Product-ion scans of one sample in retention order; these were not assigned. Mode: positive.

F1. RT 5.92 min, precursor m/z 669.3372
131.0683	4
171.0993	4
184.0731	5
211.0907	6
227.1272	5
255.1162	7
371.2024	4
437.2111	5
481.2349	19
482.2375	5
666.3225	4
666.3746	6
667.3458	11
669.3383	100

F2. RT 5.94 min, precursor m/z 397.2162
81.0709	5
95.0866	9
105.0721	6
107.0878	5
130.9994	9
163.1113	6
177.0910	5
190.1184	5
209.1159	11
210.9564	5
227.1223	5
246.9754	5
395.1586	7
397.2159	100

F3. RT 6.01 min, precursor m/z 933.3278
451.0313	3
469.0417	10
619.2169	100
620.2202	36
621.2179	12
637.2271	12
638.2303	4

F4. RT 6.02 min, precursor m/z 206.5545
77.0388	13
81.0353	6
105.0333	100
106.0370	11
147.9842	14
160.9899	63
165.9907	6
178.9995	58
179.0823	4
180.0039	8
184.0026	21
197.0106	72
198.0138	10
202.0105	5

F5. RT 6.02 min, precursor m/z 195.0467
77.0384	10
78.0426	9
95.0459	8
105.0328	100
107.0508	13
117.0008	15
135.0418	15
138.0630	7
147.9815	15
160.9888	47
161.9925	7
165.9915	11
178.9987	46
183.9999	9

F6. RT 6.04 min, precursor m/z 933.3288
451.0318	4
469.0420	10
619.2169	100
620.2200	35
621.2186	12
637.2271	12
638.2295	4

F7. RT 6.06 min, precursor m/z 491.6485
105.0330	54
149.0581	82
160.9894	8
178.9994	9
197.0099	11
215.0204	10
267.0506	10
285.0611	9
334.0918	100
335.0944	11
371.0756	21
389.0864	11
475.1005	44
476.1039	12

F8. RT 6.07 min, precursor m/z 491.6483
105.0329	58
149.0582	90
160.9895	9
178.9999	10
197.0099	12
215.0203	11
267.0507	10
285.0610	10
334.0911	100
335.0938	11
371.0757	21
389.0856	11
475.1002	48
476.1038	13

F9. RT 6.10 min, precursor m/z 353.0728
95.0857	10
105.0319	100
135.1112	10
149.0576	85
160.9870	16
163.0260	10
179.0008	28
197.0078	29
211.9747	16
215.0182	36
229.9836	11
267.0504	15
285.0610	16
311.0794	14

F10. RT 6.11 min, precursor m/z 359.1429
105.0329	36
106.0351	4
149.0578	100
150.0614	12

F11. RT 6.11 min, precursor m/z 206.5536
77.0379	7
95.0495	5
105.0325	100
106.0381	6
147.9828	9
160.9886	60
165.9920	18
178.9996	64
179.9684	4
180.0024	7
182.9888	5
184.0013	14
197.0088	76
202.0123	7

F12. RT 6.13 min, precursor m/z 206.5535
77.0405	11
95.0480	8
105.0322	100
106.0367	7
116.9989	7
147.9819	12
160.9881	58
161.9923	5
165.9921	19
178.9986	55
180.0025	6
184.0016	18
197.0087	68
198.0095	8

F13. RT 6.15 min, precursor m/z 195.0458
71.9520	8
77.0378	32
95.0484	14
105.0330	88
106.0359	11
107.0508	11
119.0833	5
135.0419	29
147.9809	30
160.9879	81
165.9932	30
178.9978	100
179.9681	8
183.9987	20

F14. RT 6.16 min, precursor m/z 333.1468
105.0325	47
106.0358	4
149.0576	100
150.0610	11
160.9889	9
178.9989	10
197.0089	12
215.0189	13

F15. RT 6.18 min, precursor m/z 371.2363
83.0852	3
97.1009	12
105.0323	24
107.0848	5
125.0943	16
127.1097	4
149.0577	100
150.0622	3
171.0991	5
209.0441	3
227.0555	5
245.0651	7
263.0763	5
371.2357	5

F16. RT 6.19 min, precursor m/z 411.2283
105.0333	6
119.0833	2
133.0647	2
135.0783	2
149.0567	11
150.0598	3
159.1144	2
160.9893	2
179.0000	2
201.1440	4
267.1149	2
283.0255	2
409.2577	2
411.2278	100

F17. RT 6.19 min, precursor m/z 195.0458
77.0374	24
95.0495	9
105.0335	100
107.0481	23
117.0004	8
135.0428	23
136.0439	5
147.9820	16
160.9897	37
165.9924	23
166.9966	5
178.9985	76
184.0034	11
185.0029	6

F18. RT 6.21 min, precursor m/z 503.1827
105.0324	13
149.0577	100
150.0609	10
193.0831	4

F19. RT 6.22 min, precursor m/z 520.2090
99.0434	3
105.0330	11
149.0578	100
150.0614	10
193.0835	8
337.1213	4

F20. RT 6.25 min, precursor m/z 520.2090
105.0326	17
149.0576	100
150.0609	8
163.0723	6
184.0693	16
193.0828	7
234.9981	4
261.1045	6
305.0954	3
337.1199	4
517.3013	8
518.2638	4
518.3123	4

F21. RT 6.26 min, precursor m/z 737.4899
239.0794	1
337.0970	1
614.2728	1
674.2882	1
734.3095	2
735.3122	1
735.3901	1
735.4800	1
737.4899	100

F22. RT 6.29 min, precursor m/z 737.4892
381.2010	1
383.2698	1
614.2695	1
674.2871	1
734.3093	3
735.3143	1
737.4886	100

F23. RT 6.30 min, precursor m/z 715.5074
115.0746	11
117.0898	100
157.0985	16
175.1302	52
176.1314	11
227.1237	12
233.1710	17
239.0811	9
240.0838	14
296.1426	9
315.1901	12
337.0985	18
712.3808	10
713.4034	26

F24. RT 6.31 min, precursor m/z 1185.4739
443.2547	1
503.2681	1
563.2913	1
945.3912	1
1005.4130	2
1006.4187	1
1065.4342	5
1066.4406	3
1067.4396	1
1125.4535	19
1126.4596	10
1127.4573	4
1128.4637	1
1185.4740	100

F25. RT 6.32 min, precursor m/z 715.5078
99.0808	11
117.0895	100
118.0933	10
157.0981	16
157.1224	9
175.1302	41
227.1227	13
233.1696	14
239.0811	9
315.1898	8
337.0995	22
351.2056	10
401.2212	17
713.4063	32

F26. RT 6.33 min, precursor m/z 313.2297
105.0323	40
145.0627	8
147.0785	8
149.0575	90
150.0611	6
157.0621	8
171.0777	13
187.1087	100
188.1122	9
199.1085	14
209.1297	6
213.1238	17
227.1398	8
313.2295	6

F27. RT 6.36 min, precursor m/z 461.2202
95.0857	10
135.1137	9
149.0540	11
175.0117	19
175.1454	9
179.0655	23
233.0757	19
259.0269	23
315.0936	23
333.1024	12
389.1654	22
405.1548	15
459.3204	31
461.2194	100

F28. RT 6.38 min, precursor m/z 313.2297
105.0322	48
149.0573	100
150.0613	7
171.0782	3
187.1089	21
213.1231	4
313.2286	6

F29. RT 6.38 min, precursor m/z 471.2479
109.1004	6
123.1154	5
173.1292	5
261.1066	8
351.1212	9
369.1346	12
387.1494	10
405.1549	59
406.1573	8
423.1634	42
424.1680	7
469.1744	20
469.2830	5
471.2478	100

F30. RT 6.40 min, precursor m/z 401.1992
105.0322	12
115.9595	2
121.0994	4
149.0577	18
163.0720	4
197.0093	5
215.0130	3
271.0646	7
289.0748	12
311.1819	3
329.1936	2
345.1384	39
346.1417	6
401.1980	100

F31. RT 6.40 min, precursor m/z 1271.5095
589.3036	1
649.3229	1
1031.4261	1
1032.4320	1
1091.4568	1
1092.4500	1
1151.4667	4
1152.4705	2
1153.4659	1
1211.4874	14
1212.4923	10
1213.4930	4
1214.5022	1
1271.5071	100

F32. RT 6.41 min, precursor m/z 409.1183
107.0861	4
125.0938	4
149.0587	7
194.1014	4
223.1261	4
245.0660	4
267.0521	4
311.1901	5
329.1953	4
351.1210	7
387.1432	6
391.2320	4
405.1532	12
409.1190	100

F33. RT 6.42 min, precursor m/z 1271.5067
469.2712	1
589.3027	1
709.3412	1
1031.4272	1
1091.4464	1
1092.4572	1
1151.4702	5
1152.4680	3
1153.4708	1
1211.4872	15
1212.4933	9
1213.4999	4
1214.4912	1
1271.5071	100

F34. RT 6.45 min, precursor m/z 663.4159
89.0594	2
133.0839	5
144.0747	2
177.1093	2
335.2133	2
337.0984	41
338.1015	5
345.1737	2
351.1136	54
352.1186	9
661.3716	4
661.6221	2
663.4166	100

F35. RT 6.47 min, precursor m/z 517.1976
105.0323	12
149.0573	100
150.0605	10
193.0822	7

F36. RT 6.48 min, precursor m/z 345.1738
97.0991	3
105.0323	18
119.0457	3
149.0585	8
149.1314	3
157.1003	3
163.0739	21
164.0761	3
215.0410	8
227.0526	3
233.0500	15
289.1120	55
290.1180	8
345.1736	100

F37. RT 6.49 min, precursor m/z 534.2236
105.0324	9
113.0582	4
149.0569	100
150.0609	11
193.0836	11
261.1064	3
351.1381	3

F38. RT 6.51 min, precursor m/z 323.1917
109.0036	12
136.9976	100
138.0010	3
155.0079	11
211.0667	4

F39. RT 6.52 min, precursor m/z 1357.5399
675.3335	1
1117.4688	1
1118.4637	1
1177.4812	1
1178.4857	1
1237.5128	4
1238.5007	2
1239.5177	1
1297.5236	12
1298.5266	9
1299.5256	3
1300.5367	1
1357.5404	100

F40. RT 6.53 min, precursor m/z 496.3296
86.0964	4
104.1055	25
124.9978	7
184.0696	100
185.0724	6
313.2673	4
478.3187	4
496.3286	13

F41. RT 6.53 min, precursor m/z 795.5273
183.1135	1
265.0906	1
321.1553	1
337.0973	1
793.4456	1
793.9577	1
795.5272	100

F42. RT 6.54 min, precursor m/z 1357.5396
555.2961	1
556.2931	1
997.4350	1
1117.4622	1
1177.4908	1
1178.4900	1
1237.4976	4
1238.5060	2
1239.5125	1
1297.5182	13
1298.5228	8
1299.5302	4
1300.5405	1
1357.5387	100

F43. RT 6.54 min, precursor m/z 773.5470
99.0783	7
115.0742	15
117.0895	100
118.0917	13
133.0842	7
157.1174	6
175.1290	63
176.1333	8
227.1250	10
233.1701	23
337.0980	7
461.2188	13
771.4421	18
771.9395	8

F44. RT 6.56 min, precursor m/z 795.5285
793.4466	1
795.5281	100

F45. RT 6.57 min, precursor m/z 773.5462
99.0788	9
115.0736	10
117.0893	100
118.0922	7
133.0832	6
173.1153	4
175.1291	55
176.1330	7
177.1080	4
233.1706	16
291.2114	8
770.4388	5
771.4345	7
771.9404	4

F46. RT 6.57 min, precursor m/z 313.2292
105.0323	46
149.0569	100
150.0612	6
313.2284	25

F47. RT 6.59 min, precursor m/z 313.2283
105.0320	47
149.0569	100
150.0600	7
313.2279	16

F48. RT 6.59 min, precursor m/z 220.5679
77.0376	10
81.0331	9
105.0318	100
106.0364	8
117.0002	5
147.9799	8
160.9875	57
165.9909	14
178.9977	80
180.0005	6
184.0013	14
197.0082	69
202.0112	6
215.0179	90

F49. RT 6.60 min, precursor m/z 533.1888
105.0319	85
106.0352	8
163.0722	77
164.0753	8
178.9983	7
197.0083	7
215.0186	8
362.1190	57
363.1213	8
399.1025	11
503.1266	100
504.1300	29
505.1326	7
521.1370	11

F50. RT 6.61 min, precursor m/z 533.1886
105.0319	100
106.0352	8
160.9876	7
163.0720	81
164.0751	10
178.9974	8
197.0080	9
215.0181	10
362.1191	51
363.1224	7
399.1029	9
503.1264	91
504.1297	31
521.1367	11

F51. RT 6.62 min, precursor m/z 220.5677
77.0378	25
95.0487	10
105.0321	100
106.0344	12
116.9985	5
147.9808	13
160.9882	68
165.9901	19
178.9980	72
184.0008	10
197.0078	76
198.0114	8
202.0098	11
215.0173	78

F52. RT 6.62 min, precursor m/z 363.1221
105.0318	100
106.0347	14
160.9885	13
163.0718	44
164.0757	12
178.9979	13
197.0085	16
215.0181	14

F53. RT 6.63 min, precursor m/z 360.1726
105.0318	100
106.0356	7
160.9873	6
163.0722	74
164.0750	8
178.9978	7
197.0072	7
215.0187	10

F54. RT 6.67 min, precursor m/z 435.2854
89.0587	16
101.0948	6
107.0685	6
111.0422	15
127.0730	4
145.1191	12
155.0671	100
156.0703	10
157.0824	18
163.1295	20
173.0772	14
217.1018	8
261.1276	5
317.1880	7

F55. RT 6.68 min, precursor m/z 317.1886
83.0492	3
105.0317	47
106.0351	4
111.0425	7
113.0571	5
127.0729	7
137.0579	4
149.0567	100
150.0603	10
155.0669	45
156.0701	4

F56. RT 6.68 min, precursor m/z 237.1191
105.0321	82
111.0102	18
113.0259	43
129.0199	45
131.0358	83
147.0298	32
149.0459	69
157.0502	49
165.0411	25
167.0559	57
175.0605	100
193.0709	82
201.0746	50
219.0844	84

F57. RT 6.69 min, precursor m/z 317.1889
105.0323	47
106.0348	5
127.0738	4
149.0567	100
150.0600	11
155.0669	18

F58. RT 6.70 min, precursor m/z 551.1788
105.0319	11
149.0566	100
150.0600	10
193.0820	7

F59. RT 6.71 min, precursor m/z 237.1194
105.0314	100
106.0348	12
113.0250	13
129.0194	12
131.0350	19
149.0462	26
160.9861	12
163.0257	8
163.0721	21
167.0546	11
175.0624	32
193.0694	25
197.0093	8
219.0867	23

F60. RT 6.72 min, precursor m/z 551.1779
105.0318	12
149.0565	100
150.0601	10
193.0819	5
548.3712	5

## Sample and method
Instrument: maXis
Sample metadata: material: swab
Study: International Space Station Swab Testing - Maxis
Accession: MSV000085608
